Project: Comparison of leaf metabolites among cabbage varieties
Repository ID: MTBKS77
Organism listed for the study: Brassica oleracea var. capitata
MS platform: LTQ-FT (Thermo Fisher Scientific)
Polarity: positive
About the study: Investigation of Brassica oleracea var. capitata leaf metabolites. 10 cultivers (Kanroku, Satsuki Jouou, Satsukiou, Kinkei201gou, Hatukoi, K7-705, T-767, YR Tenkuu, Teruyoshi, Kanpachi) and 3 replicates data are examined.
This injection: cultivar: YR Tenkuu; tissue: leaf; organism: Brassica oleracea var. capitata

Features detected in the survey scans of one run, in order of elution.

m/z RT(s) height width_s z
811.440 2720 6.4e3 25 -
556.172 2724 2.4e4 18 -
327.271 2724 1.9e4 12 -
1102.620 2724 1.1e4 53 -
379.045 2724 9.8e3 16 -
223.539 2724 8.7e3 27 -
728.327 2724 6.6e3 19 -
377.046 2726 1.1e4 47 -
1219.779 2726 9.9e3 25 -
309.997 2728 2.8e4 39 -
1124.722 2728 2.7e4 133 -
932.579 2728 8.8e3 14 -
726.298 2728 6.0e3 19 -
327.271 2730 2.1e4 8 -
718.573 2730 1.2e4 68 -
648.394 2730 7.3e3 12 -
311.994 2730 7.3e3 12 -
381.035 2732 3.8e4 43 -
382.029 2732 2.5e4 29 -
480.157 2732 1.8e4 164 -
345.281 2732 1.7e4 14 -
376.022 2732 1.3e4 35 -
1142.658 2732 1.3e4 23 -
811.902 2732 1.3e4 47 -
818.915 2732 1.2e4 18 -
1066.640 2732 8.6e3 12 -
727.393 2732 8.4e3 14 -
237.187 2732 6.6e3 16 -
640.286 2732 5.8e3 12 -
308.000 2734 2.9e4 27 -
695.464 2734 8.7e3 18 -
389.111 2736 1.0e4 73 -
540.604 2738 1.5e4 29 -
610.306 2738 1.3e4 58 -
223.542 2738 1.0e4 8 -
235.195 2738 5.7e3 14 -
236.185 2740 1.5e4 20 -
694.452 2740 1.3e4 29 -
565.349 2740 1.1e4 22 -
327.271 2741 2.4e4 23 -
716.534 2741 1.8e4 64 -
378.018 2741 7.4e3 31 -
266.232 2744 2.9e4 20 -
382.029 2744 2.8e4 16 -
235.165 2748 1.5e4 36 -
710.475 2748 7.9e3 10 -
716.584 2749 1.3e4 36 -
959.649 2751 1.3e4 36 -
541.614 2751 1.3e4 25 -
932.603 2751 6.2e3 13 -
695.465 2753 1.4e4 21 -
555.181 2753 7.3e3 21 -
1123.716 2755 3.5e4 131 -
811.920 2755 2.8e4 162 -
379.029 2755 1.4e4 67 -
617.514 2757 1.9e4 70 1
464.130 2757 7.2e3 8 -
727.392 2757 6.4e3 13 -
958.646 2759 2.0e4 63 -
818.914 2759 1.3e4 13 -
726.301 2759 7.6e3 15 -
756.516 2759 7.4e3 13 -
376.052 2759 6.8e3 19 -
377.050 2759 6.6e3 10 -
1219.779 2761 9.5e3 17 -
717.536 2761 7.4e3 48 -
811.879 2761 6.5e3 27 -
718.546 2765 1.8e4 28 -
1123.534 2765 1.1e4 21 -
739.454 2765 9.5e3 38 -
469.353 2767 3.2e4 85 -
308.000 2767 3.0e4 13 -
463.130 2767 1.9e4 58 -
1118.764 2767 1.1e4 38 -
609.238 2767 8.8e3 38 -
382.029 2768 3.2e4 19 -
309.997 2768 2.4e4 19 -
391.284 2768 1.0e4 32 -
381.041 2768 6.5e3 19 -
981.973 2772 1.2e4 19 -
519.138 2776 1.2e4 13 -
811.903 2776 1.1e4 9 -
643.587 2776 1.0e4 17 -
1102.637 2776 7.5e3 11 -
718.463 2778 5.3e3 19 -
308.000 2780 3.2e4 7 -
1132.739 2780 2.5e4 94 -
249.206 2780 1.6e4 79 -
618.516 2780 1.0e4 11 -
327.271 2782 2.9e4 32 -
309.997 2782 2.7e4 20 -
345.282 2782 1.5e4 64 -
757.558 2783 2.3e4 104 -
311.994 2783 1.3e4 41 -
612.289 2783 1.1e4 55 -
1140.577 2783 1.0e4 48 -
1083.685 2783 8.5e3 11 -
380.022 2785 2.6e4 463 -
1118.647 2785 1.7e4 83 1
266.232 2787 2.4e4 28 -
